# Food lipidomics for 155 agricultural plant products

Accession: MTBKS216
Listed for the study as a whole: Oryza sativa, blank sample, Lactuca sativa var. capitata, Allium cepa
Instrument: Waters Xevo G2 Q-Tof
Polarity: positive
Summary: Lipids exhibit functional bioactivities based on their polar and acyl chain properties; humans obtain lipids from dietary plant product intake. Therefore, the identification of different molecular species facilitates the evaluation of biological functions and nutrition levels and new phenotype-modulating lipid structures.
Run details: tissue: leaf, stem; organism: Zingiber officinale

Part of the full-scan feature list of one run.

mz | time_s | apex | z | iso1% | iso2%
369.242 | 93 | 3.8e2 | - | - | -
423.285 | 94 | 1.0e3 | - | - | -
161.099 | 94 | 7.2e2 | - | - | -
345.236 | 94 | 6.1e2 | - | - | -
327.233 | 95 | 1.2e3 | - | - | -
411.291 | 95 | 6.3e2 | - | - | -
601.423 | 95 | 3.7e2 | - | - | -
345.249 | 96 | 8.9e2 | - | - | -
287.232 | 96 | 4.8e2 | - | - | -
511.315 | 96 | 4.1e2 | - | - | -
227.199 | 96 | 3.5e2 | - | - | -
151.078 | 97 | 3.9e2 | - | - | -
197.007 | 97 | 3.6e2 | - | - | -
170.127 | 98 | 7.1e2 | - | - | -
522.359 | 98 | 3.5e2 | - | - | -
451.291 | 99 | 9.0e2 | - | - | -
188.960 | 99 | 5.6e2 | - | - | -
601.435 | 99 | 3.9e2 | - | - | -
188.957 | 100 | 6.1e2 | - | - | -
452.321 | 100 | 4.7e2 | - | - | -
446.326 | 100 | 4.1e2 | - | - | -
147.085 | 100 | 3.2e2 | - | - | -
313.219 | 102 | 1.2e3 | - | - | -
379.263 | 102 | 6.3e2 | - | - | -
357.246 | 102 | 4.8e2 | - | - | -
393.266 | 102 | 4.4e2 | - | - | -
433.310 | 102 | 3.1e2 | - | - | -
319.192 | 103 | 1.5e3 | - | - | -
332.231 | 103 | 6.6e2 | - | - | -
190.959 | 103 | 6.6e2 | - | - | -
410.278 | 103 | 5.3e2 | - | - | -
432.312 | 103 | 8.5e2 | - | - | -
169.133 | 103 | 4.0e2 | - | - | -
390.266 | 103 | 3.4e2 | - | - | -
261.187 | 103 | 3.3e2 | - | - | -
452.299 | 103 | 3.1e2 | - | - | -
303.233 | 103 | 9.3e2 | - | - | -
422.328 | 103 | 3.6e2 | - | - | -
149.023 | 103 | 3.4e2 | - | - | -
177.053 | 103 | 3.2e2 | - | - | -
128.105 | 103 | 3.1e2 | - | - | -
415.284 | 104 | 1.4e3 | - | - | -
151.075 | 104 | 1.1e3 | - | - | -
420.324 | 104 | 8.4e2 | - | - | -
368.270 | 104 | 8.0e2 | - | - | -
170.131 | 104 | 5.7e2 | - | - | -
364.268 | 104 | 4.5e2 | - | - | -
326.381 | 104 | 4.4e2 | - | - | -
413.265 | 104 | 4.2e2 | - | - | -
171.136 | 104 | 3.3e2 | - | - | -
409.279 | 104 | 8.2e2 | - | - | -
245.154 | 104 | 7.1e2 | - | - | -
396.264 | 104 | 6.3e2 | - | - | -
247.170 | 104 | 5.6e2 | - | - | -
502.360 | 104 | 5.3e2 | - | - | -
398.284 | 104 | 4.0e2 | - | - | -
141.127 | 104 | 3.5e2 | - | - | -
210.199 | 104 | 3.3e2 | - | - | -
448.303 | 104 | 1.2e3 | - | - | -
356.269 | 104 | 1.0e3 | - | - | -
207.174 | 104 | 7.7e2 | - | - | -
271.172 | 104 | 6.3e2 | - | - | -
191.108 | 104 | 3.7e2 | - | - | -
253.218 | 104 | 3.5e2 | - | - | -
123.117 | 104 | 3.3e2 | - | - | -
521.346 | 104 | 1.6e3 | - | - | -
171.154 | 104 | 5.4e2 | - | - | -
441.244 | 104 | 4.9e2 | - | - | -
437.265 | 104 | 4.8e2 | - | - | -
421.305 | 104 | 4.2e2 | - | - | -
434.326 | 105 | 1.2e3 | - | - | -
460.310 | 105 | 9.9e2 | - | - | -
215.144 | 105 | 9.8e2 | - | - | -
420.312 | 105 | 9.5e2 | - | - | -
241.161 | 105 | 7.2e2 | - | - | -
188.956 | 105 | 6.9e2 | - | - | -
217.195 | 105 | 6.5e2 | - | - | -
235.209 | 105 | 6.0e2 | - | - | -
449.320 | 105 | 5.7e2 | - | - | -
459.308 | 105 | 3.2e2 | - | - | -
380.273 | 105 | 3.1e2 | - | - | -
189.162 | 105 | 8.5e2 | - | - | -
462.362 | 105 | 8.0e2 | 1 | 35 | -
303.228 | 105 | 6.0e2 | - | - | -
243.210 | 105 | 4.4e2 | - | - | -
231.210 | 105 | 3.6e2 | - | - | -
205.196 | 105 | 1.3e3 | - | - | -
135.117 | 105 | 6.1e2 | - | - | -
121.100 | 105 | 3.6e2 | - | - | -
490.349 | 105 | 3.6e2 | - | - | -
426.270 | 106 | 8.0e2 | - | - | -
259.168 | 106 | 7.6e2 | - | - | -
357.240 | 106 | 6.4e2 | - | - | -
107.049 | 106 | 5.7e2 | - | - | -
109.103 | 106 | 3.8e2 | - | - | -
405.297 | 106 | 1.3e3 | - | - | -
449.310 | 106 | 4.6e2 | - | - | -
460.302 | 106 | 1.4e3 | - | - | -
371.260 | 106 | 8.6e2 | - | - | -
461.310 | 106 | 8.6e2 | - | - | -
450.355 | 106 | 5.4e2 | - | - | -
356.352 | 106 | 4.1e2 | - | - | -
538.355 | 106 | 3.9e2 | - | - | -
511.187 | 106 | 3.4e2 | - | - | -
137.061 | 106 | 9.0e2 | - | - | -
133.067 | 106 | 6.7e2 | - | - | -
375.285 | 106 | 6.0e2 | - | - | -
438.308 | 106 | 5.6e2 | - | - | -
335.238 | 107 | 9.6e2 | - | - | -
391.274 | 107 | 5.2e2 | - | - | -
164.081 | 107 | 4.3e2 | - | - | -
369.278 | 107 | 1.1e3 | - | - | -
241.164 | 107 | 9.0e2 | - | - | -
357.275 | 107 | 7.9e2 | - | - | -
404.316 | 107 | 5.6e2 | - | - | -
179.072 | 107 | 4.5e2 | - | - | -
133.064 | 107 | 4.5e2 | - | - | -
167.108 | 107 | 4.0e2 | - | - | -
431.310 | 107 | 3.8e2 | - | - | -
472.334 | 107 | 3.8e2 | - | - | -
177.053 | 107 | 3.8e2 | - | - | -
546.369 | 107 | 1.3e3 | - | - | -
428.286 | 107 | 5.5e2 | - | - | -
199.171 | 107 | 5.4e2 | - | - | -
215.179 | 107 | 3.4e2 | - | - | -
435.247 | 107 | 7.5e2 | - | - | -
618.424 | 107 | 4.9e2 | - | - | -
506.354 | 107 | 4.1e2 | - | - | -
335.242 | 108 | 7.6e2 | - | - | -
375.247 | 108 | 4.0e2 | - | - | -
441.268 | 108 | 3.9e2 | - | - | -
233.192 | 108 | 3.5e2 | - | - | -
570.382 | 108 | 7.5e2 | - | - | -
601.431 | 108 | 6.9e2 | - | - | -
450.318 | 108 | 6.6e2 | - | - | -
370.279 | 108 | 6.2e2 | - | - | -
336.241 | 108 | 4.7e2 | - | - | -
502.342 | 108 | 4.6e2 | - | - | -
512.420 | 108 | 3.9e2 | - | - | -
135.119 | 108 | 3.2e2 | - | - | -
532.359 | 108 | 1.5e3 | 1 | 26 | 36
406.294 | 108 | 8.6e2 | - | - | -
190.961 | 108 | 6.3e2 | - | - | -
323.235 | 108 | 5.8e2 | - | - | -
189.160 | 108 | 4.0e2 | - | - | -
163.147 | 108 | 4.0e2 | - | - | -
620.408 | 108 | 3.9e2 | - | - | -
223.200 | 108 | 3.7e2 | - | - | -
411.237 | 108 | 3.3e2 | - | - | -
151.073 | 108 | 3.2e2 | - | - | -
444.312 | 109 | 8.2e2 | - | - | -
381.239 | 109 | 5.8e2 | - | - | -
574.361 | 109 | 4.3e2 | - | - | -
570.369 | 109 | 4.2e2 | - | - | -
603.412 | 109 | 3.3e2 | - | - | -
170.131 | 110 | 5.6e2 | - | - | -
137.053 | 110 | 3.7e2 | - | - | -
111.119 | 110 | 3.5e2 | - | - | -
190.957 | 110 | 6.6e2 | - | - | -
317.216 | 110 | 5.5e2 | - | - | -
137.062 | 110 | 4.0e2 | - | - | -
546.377 | 110 | 6.3e2 | - | - | -
506.340 | 110 | 4.1e2 | - | - | -
163.071 | 110 | 3.2e2 | - | - | -
228.232 | 110 | 9.1e2 | - | - | -
331.259 | 110 | 8.0e2 | - | - | -
401.262 | 110 | 7.9e2 | - | - | -
181.159 | 110 | 3.4e2 | - | - | -
392.283 | 110 | 3.3e2 | - | - | -
361.279 | 111 | 9.8e2 | - | - | -
518.350 | 111 | 9.1e2 | - | - | -
383.260 | 111 | 8.8e2 | - | - | -
241.217 | 111 | 7.2e2 | - | - | -
428.281 | 111 | 4.3e2 | - | - | -
177.059 | 111 | 3.7e2 | - | - | -
601.420 | 111 | 7.0e2 | - | - | -
347.225 | 111 | 6.6e2 | - | - | -
335.235 | 111 | 5.2e2 | - | - | -
151.117 | 111 | 4.8e2 | - | - | -
278.226 | 111 | 4.4e2 | - | - | -
379.281 | 111 | 9.8e2 | - | - | -
371.261 | 111 | 9.3e2 | - | - | -
179.066 | 111 | 4.6e2 | - | - | -
399.251 | 111 | 3.4e2 | - | - | -
362.270 | 111 | 3.2e2 | - | - | -
424.303 | 112 | 1.3e3 | - | - | -
147.933 | 112 | 7.8e2 | - | - | -
333.232 | 112 | 3.7e2 | - | - | -
497.331 | 112 | 3.6e2 | - | - | -
331.264 | 112 | 1.0e3 | 1 | 19 | -
149.932 | 112 | 7.3e2 | - | - | -
317.206 | 112 | 4.4e2 | - | - | -
418.296 | 112 | 3.4e2 | - | - | -
171.150 | 112 | 6.3e2 | - | - | -
275.200 | 112 | 5.5e2 | - | - | -
149.023 | 112 | 3.8e2 | - | - | -
490.324 | 112 | 7.3e2 | - | - | -
303.228 | 112 | 4.2e2 | - | - | -
359.255 | 113 | 7.4e2 | - | - | -
424.313 | 113 | 6.8e2 | - | - | -
429.302 | 113 | 4.4e2 | - | - | -
740.470 | 113 | 3.4e2 | - | - | -
335.259 | 113 | 8.1e2 | 1 | 34 | -
362.277 | 113 | 7.6e2 | - | - | -
367.260 | 113 | 6.7e2 | - | - | -
403.283 | 113 | 4.5e2 | - | - | -
357.240 | 113 | 6.2e2 | - | - | -
383.254 | 113 | 5.5e2 | 1 | 31 | -
199.169 | 113 | 4.4e2 | - | - | -
179.072 | 113 | 3.6e2 | - | - | -
317.246 | 114 | 1.1e3 | - | - | -
740.461 | 114 | 5.3e2 | - | - | -
520.349 | 114 | 5.3e2 | - | - | -
467.328 | 114 | 4.7e2 | - | - | -
386.276 | 114 | 4.6e2 | - | - | -
155.971 | 114 | 4.5e2 | - | - | -
420.307 | 114 | 3.4e2 | - | - | -
133.102 | 114 | 6.6e2 | - | - | -
615.239 | 114 | 5.9e2 | - | - | -
344.316 | 114 | 9.1e2 | - | - | -
359.259 | 114 | 5.9e2 | - | - | -
389.269 | 114 | 9.1e2 | 1 | 30 | 26
347.249 | 114 | 7.6e2 | - | - | -
375.258 | 114 | 6.9e2 | - | - | -
601.426 | 114 | 6.4e2 | - | - | -
188.953 | 114 | 3.3e2 | - | - | -
188.957 | 115 | 7.3e2 | - | - | -
462.348 | 115 | 3.9e2 | - | - | -
303.233 | 115 | 3.6e2 | - | - | -
430.294 | 115 | 3.5e2 | - | - | -
189.163 | 115 | 3.3e2 | - | - | -
366.263 | 115 | 3.2e2 | - | - | -
478.315 | 115 | 1.0e3 | - | - | -
459.292 | 115 | 5.4e2 | - | - | -
397.272 | 115 | 4.9e2 | - | - | -
497.350 | 115 | 1.2e3 | - | - | -
371.258 | 115 | 8.2e2 | - | - | -
369.275 | 115 | 1.3e3 | - | - | -
522.356 | 115 | 1.2e3 | - | - | -
467.319 | 115 | 8.6e2 | - | - | -
454.289 | 116 | 1.1e3 | 1 | 24 | -
199.172 | 116 | 4.5e2 | - | - | -
345.292 | 116 | 3.3e2 | - | - | -
353.264 | 116 | 1.1e3 | - | - | -
177.055 | 116 | 4.8e2 | - | - | -
516.364 | 116 | 4.2e2 | - | - | -
382.294 | 116 | 4.0e2 | - | - | -
277.178 | 116 | 3.4e2 | - | - | -
315.236 | 116 | 7.6e2 | - | - | -
275.197 | 116 | 7.0e2 | - | - | -
372.263 | 116 | 3.5e2 | - | - | -
520.341 | 116 | 3.4e2 | - | - | -
618.428 | 116 | 3.3e2 | - | - | -
273.184 | 117 | 5.6e2 | - | - | -
217.197 | 117 | 3.7e2 | - | - | -
439.282 | 117 | 1.4e3 | - | - | -
476.374 | 117 | 1.1e3 | - | - | -
454.294 | 117 | 9.5e2 | 1 | 29 | -
462.360 | 117 | 7.6e2 | - | - | -
335.255 | 117 | 5.5e2 | - | - | -
285.185 | 117 | 1.2e3 | - | - | -
205.195 | 117 | 7.0e2 | - | - | -
235.205 | 117 | 4.4e2 | - | - | -
170.133 | 117 | 4.4e2 | - | - | -
388.285 | 117 | 4.4e2 | - | - | -
191.180 | 117 | 1.1e3 | - | - | -
259.171 | 117 | 9.0e2 | - | - | -
357.246 | 117 | 7.4e2 | - | - | -
165.092 | 117 | 4.8e2 | - | - | -
188.954 | 117 | 4.1e2 | - | - | -
178.092 | 117 | 3.9e2 | - | - | -
440.278 | 117 | 3.4e2 | - | - | -
429.307 | 117 | 3.4e2 | - | - | -
384.266 | 117 | 3.3e2 | - | - | -
315.232 | 118 | 1.4e3 | 1 | 21 | -
393.280 | 118 | 1.1e3 | - | - | -
209.191 | 118 | 6.0e2 | - | - | -
223.209 | 118 | 4.1e2 | - | - | -
379.269 | 118 | 4.0e2 | - | - | -
481.300 | 118 | 3.2e2 | - | - | -
151.076 | 118 | 1.4e3 | - | - | -
275.162 | 118 | 3.8e2 | - | - | -
369.244 | 118 | 8.4e2 | - | - | -
303.196 | 118 | 6.7e2 | 1 | 21 | -
435.330 | 118 | 6.3e2 | - | - | -
191.108 | 118 | 5.8e2 | - | - | -
482.299 | 118 | 3.7e2 | - | - | -
291.197 | 119 | 1.2e3 | - | - | -
387.290 | 119 | 7.9e2 | - | - | -
696.420 | 119 | 4.5e2 | - | - | -
137.061 | 119 | 3.4e2 | - | - | -
397.273 | 119 | 1.0e3 | - | - | -
371.295 | 119 | 7.5e2 | - | - | -
517.362 | 119 | 7.4e2 | - | - | -
370.279 | 119 | 5.9e2 | - | - | -
601.416 | 119 | 5.0e2 | - | - | -
261.218 | 119 | 4.5e2 | - | - | -
423.283 | 119 | 4.1e2 | - | - | -
392.295 | 119 | 3.7e2 | - | - | -
564.385 | 119 | 3.6e2 | - | - | -
207.164 | 119 | 3.5e2 | - | - | -
353.258 | 119 | 1.6e3 | - | - | -
315.229 | 119 | 1.1e3 | - | - | -
460.307 | 119 | 9.9e2 | - | - | -
293.213 | 119 | 7.2e2 | - | - | -
461.328 | 119 | 4.9e2 | - | - | -
476.337 | 119 | 1.0e3 | - | - | -
416.327 | 119 | 3.6e2 | - | - | -
504.368 | 120 | 1.0e3 | - | - | -
490.355 | 120 | 1.0e3 | - | - | -
163.075 | 120 | 9.9e2 | - | - | -
376.253 | 120 | 7.1e2 | - | - | -
271.174 | 120 | 5.8e2 | - | - | -
455.324 | 120 | 5.2e2 | - | - | -
359.257 | 120 | 4.5e2 | - | - | -
191.101 | 120 | 4.4e2 | - | - | -
505.365 | 120 | 3.9e2 | - | - | -
401.310 | 120 | 3.7e2 | - | - | -
151.111 | 120 | 3.5e2 | - | - | -
149.024 | 120 | 3.5e2 | - | - | -
301.179 | 120 | 3.4e2 | - | - | -
377.267 | 120 | 1.1e3 | - | - | -
476.329 | 120 | 1.0e3 | - | - | -
354.253 | 120 | 4.6e2 | - | - | -
602.429 | 120 | 4.1e2 | - | - | -
274.158 | 120 | 3.9e2 | - | - | -
177.050 | 120 | 3.3e2 | - | - | -
353.268 | 120 | 1.3e3 | - | - | -
491.347 | 120 | 6.8e2 | - | - | -
332.237 | 120 | 6.0e2 | - | - | -
388.293 | 120 | 4.9e2 | - | - | -
491.172 | 120 | 4.2e2 | - | - | -
419.317 | 121 | 8.9e2 | - | - | -
460.325 | 121 | 8.5e2 | - | - | -
347.223 | 121 | 6.5e2 | - | - | -
478.348 | 121 | 6.4e2 | - | - | -
187.146 | 121 | 6.1e2 | - | - | -
503.338 | 121 | 5.1e2 | - | - | -
504.363 | 121 | 8.8e2 | - | - | -
437.266 | 121 | 9.3e2 | - | - | -
432.407 | 121 | 6.7e2 | - | - | -
384.263 | 121 | 5.4e2 | - | - | -
460.346 | 121 | 4.8e2 | - | - | -
464.339 | 121 | 4.7e2 | - | - | -
477.338 | 121 | 4.2e2 | - | - | -
301.218 | 121 | 3.2e2 | - | - | -
492.360 | 121 | 5.1e2 | - | - | -
351.264 | 121 | 3.2e2 | - | - | -
338.256 | 121 | 3.2e2 | - | - | -
241.158 | 122 | 1.5e3 | - | - | -
474.357 | 122 | 1.0e3 | - | - | -
383.292 | 122 | 4.8e2 | - | - | -
215.144 | 122 | 4.2e2 | - | - | -
133.065 | 122 | 3.3e2 | - | - | -
446.332 | 122 | 1.4e3 | 1 | 26 | -
430.321 | 122 | 6.9e2 | - | - | -
137.057 | 122 | 3.4e2 | - | - | -
416.309 | 123 | 1.3e3 | 1 | 40 | -
619.430 | 123 | 7.3e2 | - | - | -
357.238 | 123 | 6.2e2 | - | - | -
256.174 | 123 | 4.8e2 | - | - | -
169.128 | 123 | 4.1e2 | - | - | -
241.197 | 123 | 3.5e2 | - | - | -
203.179 | 123 | 1.6e3 | - | - | -
402.296 | 123 | 8.4e2 | - | - | -
187.149 | 123 | 8.1e2 | - | - | -
492.349 | 123 | 7.3e2 | - | - | -
423.226 | 123 | 5.2e2 | - | - | -
533.329 | 123 | 4.5e2 | - | - | -
175.153 | 123 | 3.2e2 | - | - | -
259.168 | 123 | 3.1e2 | - | - | -
387.288 | 124 | 1.6e3 | - | - | -
416.316 | 124 | 1.3e3 | - | - | -
147.082 | 124 | 1.3e3 | - | - | -
205.159 | 124 | 1.0e3 | - | - | -
444.341 | 124 | 8.3e2 | - | - | -
467.279 | 124 | 7.5e2 | - | - | -
474.365 | 124 | 6.5e2 | - | - | -
686.447 | 124 | 6.2e2 | - | - | -
121.102 | 124 | 5.4e2 | - | - | -
427.286 | 124 | 5.4e2 | - | - | -
161.097 | 124 | 4.6e2 | - | - | -
445.344 | 124 | 4.4e2 | - | - | -
473.343 | 124 | 3.7e2 | - | - | -
121.066 | 124 | 1.6e3 | - | - | -
229.160 | 124 | 1.6e3 | - | - | -
207.174 | 124 | 1.3e3 | - | - | -
357.243 | 124 | 8.6e2 | - | - | -
181.160 | 124 | 7.5e2 | - | - | -
217.197 | 124 | 7.5e2 | - | - | -
443.316 | 124 | 7.2e2 | - | - | -
221.191 | 124 | 7.1e2 | - | - | -
674.436 | 124 | 7.1e2 | - | - | -
433.324 | 124 | 6.2e2 | - | - | -
369.242 | 124 | 4.9e2 | - | - | -
163.148 | 124 | 3.8e2 | - | - | -
241.191 | 124 | 5.4e2 | - | - | -
522.372 | 124 | 4.7e2 | - | - | -
135.080 | 124 | 3.8e2 | - | - | -
123.117 | 124 | 3.7e2 | - | - | -
